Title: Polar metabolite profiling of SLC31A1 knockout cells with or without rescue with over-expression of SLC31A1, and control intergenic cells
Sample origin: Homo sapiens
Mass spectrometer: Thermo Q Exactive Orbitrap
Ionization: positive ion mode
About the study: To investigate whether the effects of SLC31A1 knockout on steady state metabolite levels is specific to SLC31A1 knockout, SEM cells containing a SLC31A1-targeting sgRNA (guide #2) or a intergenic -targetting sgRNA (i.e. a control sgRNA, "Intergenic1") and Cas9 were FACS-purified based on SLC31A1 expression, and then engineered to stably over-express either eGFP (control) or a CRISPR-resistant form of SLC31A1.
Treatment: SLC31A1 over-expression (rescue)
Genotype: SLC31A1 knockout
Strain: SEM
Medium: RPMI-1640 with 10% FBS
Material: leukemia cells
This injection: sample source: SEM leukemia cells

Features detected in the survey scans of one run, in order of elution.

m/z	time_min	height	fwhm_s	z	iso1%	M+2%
208.072	8.43	2.4e5	17	-	-	-
306.014	8.46	1.4e6	11	-	-	-
227.102	8.46	1.3e6	22	-	-	-
292.115	8.46	1.2e6	10	-	-	-
173.021	8.46	7.0e5	11	-	-	-
150.076	8.46	5.9e5	19	-	-	-
308.013	8.46	5.9e5	13	-	-	-
206.102	8.46	5.5e5	13	-	-	-
472.240	8.46	4.7e5	13	-	-	-
285.014	8.46	4.0e5	10	-	-	-
109.101	8.46	3.9e5	88	-	-	-
413.063	8.46	3.4e5	6	-	-	-
140.011	8.46	3.0e5	10	-	-	-
431.384	8.46	2.9e5	61	-	-	-
350.121	8.46	2.6e5	8	-	-	-
173.128	8.46	2.3e5	78	-	-	-
413.126	8.46	2.2e5	8	-	-	-
271.092	8.46	2.1e5	14	-	-	-
107.092	8.46	1.6e5	13	-	-	-
160.060	8.48	2.2e6	14	-	-	-
194.118	8.48	8.5e5	140	-	-	-
214.071	8.48	7.9e5	14	-	-	-
288.084	8.48	7.6e5	14	-	-	-
275.087	8.48	6.6e5	16	-	-	-
259.092	8.48	6.3e5	14	-	-	-
666.132	8.48	5.9e5	14	1	26	-
199.071	8.48	5.6e5	32	-	-	-
181.008	8.48	4.5e5	11	-	-	-
213.087	8.48	4.4e5	27	-	-	-
211.019	8.48	3.9e5	11	-	-	-
346.093	8.48	3.2e5	8	-	-	-
182.033	8.48	3.1e5	21	-	-	-
203.079	8.48	3.0e5	11	-	-	-
377.100	8.48	2.2e5	6	-	-	-
231.061	8.48	2.0e5	17	-	-	-
319.005	8.51	2.3e6	16	-	-	-
303.049	8.51	1.9e6	8	-	-	-
142.050	8.51	1.6e6	41	-	-	-
347.089	8.51	1.2e6	13	1	16	-
326.125	8.51	9.8e5	11	-	-	-
245.993	8.51	8.1e5	8	-	-	-
328.105	8.51	7.0e5	11	-	-	-
319.023	8.51	6.7e5	8	-	-	-
407.023	8.51	5.9e5	13	-	-	-
333.060	8.51	5.7e5	8	-	-	-
284.197	8.51	5.5e5	61	-	-	-
302.053	8.51	4.9e5	8	-	-	-
247.992	8.51	4.5e5	8	-	-	-
325.032	8.51	4.0e5	16	-	-	-
143.039	8.51	4.0e5	13	-	-	-
356.136	8.51	3.9e5	6	-	-	-
325.129	8.51	2.7e5	8	-	-	-
170.165	8.51	2.6e5	32	-	-	-
321.001	8.51	2.6e5	11	-	-	-
406.027	8.51	2.5e5	11	-	-	-
352.090	8.51	1.9e5	8	-	-	-
133.069	8.51	1.8e5	8	-	-	-
252.144	8.51	1.6e5	17	-	-	-
808.584	8.51	1.6e5	11	-	-	-
207.097	8.54	1.5e6	17	-	-	-
174.087	8.54	1.1e6	14	-	-	-
174.076	8.54	7.2e5	37	-	-	-
297.098	8.54	6.5e5	10	-	-	-
228.098	8.54	6.5e5	25	-	-	-
260.197	8.54	5.9e5	16	-	-	-
183.098	8.54	5.5e5	13	-	-	-
332.075	8.54	4.9e5	10	-	-	-
143.039	8.54	4.7e5	10	-	-	-
274.051	8.54	4.7e5	11	-	-	-
331.044	8.54	4.4e5	10	-	-	-
178.123	8.54	3.6e5	80	-	-	-
272.088	8.54	3.4e5	14	-	-	-
126.055	8.54	3.3e5	27	-	-	-
277.103	8.54	2.6e5	14	-	-	-
183.040	8.54	2.2e5	13	-	-	-
274.103	8.54	2.1e5	16	-	-	-
288.119	8.54	1.8e5	32	-	-	-
733.557	8.54	1.8e5	17	-	-	-
284.982	8.54	1.7e5	6	-	-	-
235.092	8.56	2.2e6	14	-	-	-
148.050	8.56	2.1e6	11	-	-	-
190.071	8.56	1.9e6	16	1	11	-
234.077	8.56	1.8e6	19	-	-	-
172.060	8.56	1.6e6	22	-	-	-
226.082	8.56	1.5e6	11	-	-	-
107.024	8.56	1.3e6	11	-	-	-
134.081	8.56	1.1e6	13	-	-	-
127.050	8.56	1.0e6	19	-	-	-
144.042	8.56	7.8e5	10	-	-	-
232.081	8.56	6.0e5	21	-	-	-
147.076	8.56	5.9e5	30	-	-	-
229.118	8.56	5.8e5	37	-	-	-
563.112	8.56	5.4e5	10	-	-	-
261.072	8.56	4.9e5	16	-	-	-
287.068	8.56	4.9e5	8	-	-	-
216.087	8.56	4.9e5	13	-	-	-
193.082	8.56	4.3e5	24	-	-	-
115.075	8.56	3.8e5	25	-	-	-
187.225	8.56	3.6e5	118	-	-	-
330.130	8.56	2.9e5	13	-	-	-
703.575	8.56	2.8e5	21	-	-	-
762.595	8.56	2.2e5	21	-	-	-
305.002	8.56	2.0e5	11	-	-	-
142.086	8.56	1.9e5	14	-	-	-
260.124	8.56	1.8e5	33	-	-	-
91.058	8.56	1.7e5	11	-	-	-
300.994	8.56	1.7e5	10	-	-	-
225.123	8.56	1.6e5	65	-	-	-
405.108	8.59	2.0e6	17	1	17	-
130.050	8.59	1.8e6	17	-	-	-
354.039	8.59	1.8e6	10	1	15	-
245.077	8.59	1.6e6	17	-	-	-
322.107	8.59	1.3e6	11	-	-	-
171.040	8.59	1.2e6	10	-	-	-
401.214	8.59	1.2e6	17	1	19	-
146.081	8.59	1.1e6	14	-	-	-
247.092	8.59	1.1e6	21	-	-	-
231.097	8.59	1.1e6	21	-	-	-
246.108	8.59	1.0e6	13	-	-	-
194.102	8.59	9.4e5	19	-	-	-
326.089	8.59	8.0e5	11	-	-	-
226.180	8.59	7.3e5	72	-	-	-
216.098	8.59	6.6e5	13	-	-	-
250.051	8.59	5.1e5	10	-	-	-
256.093	8.59	4.1e5	32	-	-	-
250.092	8.59	3.6e5	16	-	-	-
214.083	8.59	3.3e5	24	-	-	-
89.107	8.59	3.1e5	65	-	-	-
317.182	8.59	3.1e5	13	-	-	-
366.976	8.59	3.0e5	14	-	-	-
137.071	8.59	2.9e5	51	-	-	-
176.055	8.59	2.9e5	19	-	-	-
354.120	8.59	2.6e5	8	-	-	-
260.172	8.59	2.6e5	6	-	-	-
384.150	8.59	2.3e5	29	-	-	-
273.108	8.59	2.3e5	21	-	-	-
98.096	8.59	2.2e5	33	-	-	-
262.092	8.59	1.9e5	16	-	-	-
163.071	8.59	1.9e5	14	-	-	-
260.076	8.59	1.9e5	19	-	-	-
336.326	8.59	1.6e5	73	-	-	-
124.051	8.59	1.6e5	11	-	-	-
175.071	8.61	1.6e6	33	-	-	-
201.087	8.61	1.3e6	17	-	-	-
205.118	8.61	1.3e6	10	-	-	-
402.068	8.61	9.7e5	6	-	-	-
191.103	8.61	9.1e5	13	-	-	-
187.108	8.61	8.5e5	10	-	-	-
155.081	8.61	8.5e5	30	-	-	-
375.199	8.61	7.4e5	21	-	-	-
401.071	8.61	4.9e5	6	-	-	-
244.092	8.61	4.9e5	13	-	-	-
144.065	8.61	4.8e5	72	-	-	-
183.076	8.61	4.5e5	24	-	-	-
257.077	8.61	3.4e5	19	-	-	-
236.113	8.61	3.3e5	10	-	-	-
96.081	8.61	3.1e5	33	-	-	-
153.029	8.61	2.9e5	10	-	-	-
72.044	8.61	2.8e5	21	-	-	-
286.103	8.61	2.7e5	22	-	-	-
278.087	8.61	2.4e5	17	-	-	-
145.061	8.61	2.4e5	19	-	-	-
362.969	8.61	2.3e5	11	-	-	-
373.208	8.61	2.3e5	14	-	-	-
264.071	8.61	2.3e5	16	-	-	-
207.047	8.61	2.2e5	30	-	-	-
156.065	8.61	2.1e5	21	-	-	-
275.135	8.61	2.0e5	10	-	-	-
244.118	8.61	1.8e5	16	-	-	-
155.118	8.61	1.8e5	65	-	-	-
368.316	8.61	1.6e5	35	-	-	-
383.218	8.61	1.6e5	14	-	-	-
172.133	8.64	2.2e6	142	-	-	-
336.022	8.64	2.0e6	6	-	-	-
324.028	8.64	1.7e6	11	-	-	-
338.342	8.64	1.6e6	19	1	27	-
238.092	8.64	1.2e6	22	-	-	-
236.076	8.64	1.1e6	25	-	-	-
257.048	8.64	8.6e5	6	-	-	-
342.120	8.64	7.5e5	6	-	-	-
220.082	8.64	6.7e5	35	-	-	-
263.000	8.64	6.7e5	8	-	-	-
430.063	8.64	6.1e5	5	-	-	-
246.061	8.64	6.1e5	10	-	-	-
149.023	8.64	5.5e5	72	-	-	-
364.017	8.64	5.3e5	8	-	-	-
314.085	8.64	5.0e5	11	-	-	-
335.026	8.64	4.8e5	8	-	-	-
263.087	8.64	4.5e5	16	-	-	-
191.066	8.64	4.2e5	17	-	-	-
218.066	8.64	4.0e5	25	-	-	-
125.107	8.64	3.7e5	139	-	-	-
323.071	8.64	3.6e5	11	-	-	-
172.024	8.64	3.6e5	8	-	-	-
200.055	8.64	3.1e5	16	-	-	-
360.140	8.64	3.1e5	14	-	-	-
201.051	8.64	3.0e5	11	-	-	-
166.071	8.64	3.0e5	17	-	-	-
266.087	8.64	2.9e5	25	-	-	-
446.094	8.64	2.7e5	8	-	-	-
320.009	8.64	2.6e5	14	-	-	-
346.124	8.64	2.4e5	8	-	-	-
230.066	8.64	2.3e5	17	-	-	-
154.086	8.64	2.2e5	10	-	-	-
170.045	8.64	2.1e5	16	-	-	-
234.061	8.64	1.9e5	11	-	-	-
112.039	8.64	1.9e5	51	-	-	-
365.207	8.64	1.9e5	11	-	-	-
208.045	8.64	1.8e5	11	-	-	-
118.050	8.67	1.2e6	21	-	-	-
142.061	8.67	5.7e5	14	-	-	-
202.071	8.67	4.4e5	14	-	-	-
307.026	8.67	4.0e5	16	-	-	-
156.029	8.67	3.7e5	22	-	-	-
248.077	8.67	3.5e5	19	-	-	-
190.035	8.67	2.5e5	13	-	-	-
154.061	8.69	4.7e5	21	-	-	-
237.072	8.69	2.8e5	6	-	-	-
140.034	8.69	1.8e5	13	-	-	-
302.071	8.72	2.0e6	16	-	-	-
184.145	8.72	5.4e5	11	-	-	-
168.032	8.72	3.7e5	16	-	-	-
380.048	8.72	3.4e5	11	-	-	-
607.060	8.75	6.0e5	11	-	-	-
660.064	8.75	5.7e5	8	-	-	-
301.074	8.75	5.1e5	11	-	-	-
603.066	8.75	3.4e5	13	-	-	-
452.045	8.75	3.3e5	13	-	-	-
260.088	8.75	2.6e5	8	-	-	-
718.022	8.75	1.6e5	8	-	-	-
336.053	8.77	2.4e6	16	-	-	-
285.047	8.77	2.2e6	14	-	-	-
393.050	8.77	1.8e6	16	-	-	-
342.044	8.77	1.7e6	14	-	-	-
179.040	8.77	1.6e6	16	-	-	-
442.059	8.77	1.6e6	16	-	-	-
287.044	8.77	1.5e6	13	-	-	-
283.050	8.77	1.3e6	16	-	-	-
450.048	8.77	1.2e6	14	-	-	-
495.063	8.77	1.2e6	13	-	-	-
395.048	8.77	1.0e6	13	-	-	-
164.055	8.77	5.8e5	24	-	-	-
609.057	8.77	4.0e5	10	-	-	-
397.044	8.77	3.0e5	8	-	-	-
328.114	8.77	2.6e5	13	-	-	-
556.054	8.77	2.6e5	8	-	-	-
79.451	8.77	2.2e5	8	-	-	-
445.054	8.77	2.1e5	6	-	-	-
310.113	8.80	2.3e6	11	-	-	-
391.053	8.80	1.9e6	13	-	-	-
161.056	8.80	1.5e6	14	-	-	-
707.076	8.80	9.9e5	14	-	-	-
414.006	8.80	5.8e5	19	-	-	-
193.133	8.80	3.5e5	41	-	-	-
550.063	8.80	3.5e5	10	-	-	-
662.061	8.80	3.5e5	11	-	-	-
134.045	8.80	2.5e5	14	-	-	-
79.450	8.80	2.1e5	8	-	-	-
719.058	8.83	2.0e6	11	-	-	-
177.043	8.83	1.7e6	16	-	-	-
388.080	8.83	1.6e6	13	-	-	-
503.051	8.83	1.5e6	13	-	-	-
292.103	8.83	1.2e6	11	-	-	-
389.056	8.83	8.1e5	11	-	-	-
84.044	8.83	7.9e5	10	-	-	-
605.063	8.83	6.8e5	11	-	-	-
316.057	8.83	6.0e5	13	-	-	-
181.038	8.83	5.8e5	13	-	-	-
135.076	8.83	5.7e5	5	-	-	-
289.041	8.83	5.2e5	11	-	-	-
466.057	8.83	4.4e5	11	-	-	-
80.948	8.83	3.8e5	19	-	-	-
79.228	8.83	3.1e5	13	-	-	-
79.007	8.83	2.3e5	10	-	-	-
78.067	8.85	2.0e6	10	-	-	-
132.058	8.85	8.0e5	16	-	-	-
387.084	8.85	7.3e5	13	-	-	-
164.029	8.85	7.0e5	8	-	-	-
124.073	8.85	5.9e5	5	-	-	-
447.051	8.85	5.2e5	11	-	-	-
549.136	8.85	4.1e5	8	-	-	-
422.050	8.88	2.3e6	8	-	-	-
164.091	8.88	1.9e6	17	-	-	-
133.074	8.88	1.8e6	8	-	-	-
129.139	8.88	1.5e6	11	-	-	-
385.154	8.88	1.4e6	6	-	-	-
194.066	8.88	1.3e6	29	-	-	-
676.065	8.88	1.1e6	10	-	-	-
377.050	8.88	1.1e6	8	-	-	-
147.168	8.88	1.1e6	11	-	-	-
421.054	8.88	6.6e5	6	-	-	-
402.133	8.88	6.3e5	11	-	-	-
117.076	8.88	5.9e5	10	-	-	-
196.064	8.88	5.7e5	11	-	-	-
84.064	8.88	3.7e5	24	-	-	-
114.111	8.88	3.2e5	10	-	-	-
166.026	8.88	2.3e5	17	-	-	-
305.084	8.91	2.3e6	6	-	-	-
258.132	8.91	2.3e6	13	-	-	-
536.117	8.91	1.8e6	5	-	-	-
261.605	8.91	1.5e6	8	-	-	-
157.074	8.91	1.4e6	8	-	-	-
414.065	8.91	1.4e6	11	-	-	-
518.038	8.91	1.4e6	10	-	-	-
344.073	8.91	1.3e6	11	-	-	-
296.066	8.91	1.2e6	13	-	-	-
111.055	8.91	1.2e6	21	-	-	-
258.158	8.91	1.2e6	10	-	-	-
258.063	8.91	1.1e6	11	-	-	-
318.077	8.91	1.0e6	13	-	-	-
445.163	8.91	9.5e5	5	-	-	-
86.096	8.91	9.5e5	11	-	-	-
304.586	8.91	9.0e5	10	-	-	-
98.984	8.91	7.7e5	10	-	-	-
259.025	8.91	7.3e5	6	-	-	-
240.100	8.91	6.5e5	8	-	-	-
247.973	8.91	5.7e5	11	-	-	-
71.072	8.91	4.8e5	10	-	-	-
138.066	8.91	4.6e5	8	-	-	-
268.036	8.91	4.1e5	11	-	-	-
167.092	8.91	4.0e5	16	-	-	-
212.164	8.91	3.3e5	112	-	-	-
221.019	8.91	3.2e5	11	-	-	-
114.066	8.93	2.1e6	17	-	-	-
111.092	8.93	2.0e6	83	-	-	-
135.095	8.93	2.0e6	11	-	-	-
405.209	8.93	1.5e6	17	-	-	-
389.179	8.93	1.5e6	8	-	-	-
431.147	8.93	1.1e6	6	-	-	-
428.113	8.93	8.3e5	10	-	-	-
270.110	8.93	6.5e5	17	-	-	-
258.562	8.93	6.4e5	11	-	-	-
91.735	8.93	4.1e5	13	-	-	-
132.070	8.96	1.9e6	16	-	-	-
132.082	8.96	1.9e6	13	-	-	-
132.081	8.96	1.5e6	14	-	-	-
269.094	8.96	1.1e6	10	-	-	-
294.054	8.96	6.5e5	25	-	-	-
265.104	8.96	4.9e5	14	-	-	-
141.138	8.96	4.5e5	14	-	-	-
166.097	8.96	3.8e5	49	-	-	-
687.147	8.96	3.1e5	14	-	-	-
666.132	8.99	1.3e6	11	-	-	-
115.123	8.99	1.3e6	37	-	-	-
132.087	8.99	6.9e5	14	-	-	-
290.134	8.99	5.4e5	8	-	-	-
238.092	9.01	6.1e5	8	-	-	-
309.129	9.04	5.2e5	10	-	-	-
270.054	9.04	2.5e5	11	-	-	-
217.129	9.06	4.6e5	14	-	-	-
211.019	9.06	4.6e5	11	-	-	-
131.081	9.06	4.5e5	8	-	-	-
358.072	9.06	4.1e5	22	-	-	-
170.117	9.06	3.4e5	42	-	-	-
187.071	9.06	2.8e5	11	-	-	-
787.605	9.06	2.3e5	34	-	-	-
253.023	9.06	2.0e5	11	-	-	-
371.042	9.09	1.4e6	27	-	-	-
141.999	9.09	1.1e6	14	-	-	-
145.133	9.09	5.8e5	21	-	-	-
245.077	9.09	4.2e5	13	-	-	-
333.107	9.09	4.1e5	10	-	-	-
123.988	9.09	3.8e5	10	-	-	-
185.056	9.09	3.3e5	16	-	-	-
290.269	9.09	3.1e5	40	-	-	-
169.133	9.09	3.1e5	18	-	-	-
115.075	9.09	2.9e5	14	-	-	-
115.095	9.09	2.8e5	11	-	-	-
117.076	9.09	2.3e5	11	-	-	-
205.082	9.09	2.0e5	10	-	-	-
143.045	9.09	1.9e5	10	-	-	-
126.055	9.09	1.8e5	8	-	-	-
158.092	9.09	1.7e5	10	-	-	-
174.076	9.09	1.6e5	6	-	-	-
155.045	9.12	2.2e6	18	-	-	-
133.105	9.12	8.6e5	16	-	-	-
193.097	9.12	5.4e5	16	-	-	-
162.076	9.12	4.2e5	14	-	-	-
228.098	9.12	3.8e5	11	-	-	-
329.145	9.12	3.6e5	22	-	-	-
189.123	9.12	3.1e5	14	-	-	-
216.098	9.12	2.1e5	13	-	-	-
141.051	9.12	1.9e5	11	-	-	-
245.113	9.12	1.9e5	8	-	-	-
144.065	9.12	1.9e5	11	-	-	-
207.098	9.12	1.6e5	10	-	-	-
248.035	9.14	2.3e6	14	-	-	-
188.103	9.14	8.7e5	16	-	-	-
218.113	9.14	3.9e5	10	-	-	-
502.137	9.14	3.7e5	8	-	-	-
224.076	9.14	2.0e5	11	-	-	-
377.203	9.17	6.7e5	11	-	-	-
119.045	9.17	3.0e5	13	-	-	-
284.197	9.17	2.8e5	29	-	-	-
339.108	9.20	1.1e6	10	-	-	-
345.077	9.20	7.8e5	16	-	-	-
192.039	9.20	6.6e5	13	-	-	-
155.107	9.20	4.2e5	56	-	-	-
170.065	9.20	3.8e5	8	-	-	-
229.199	9.20	3.3e5	26	-	-	-
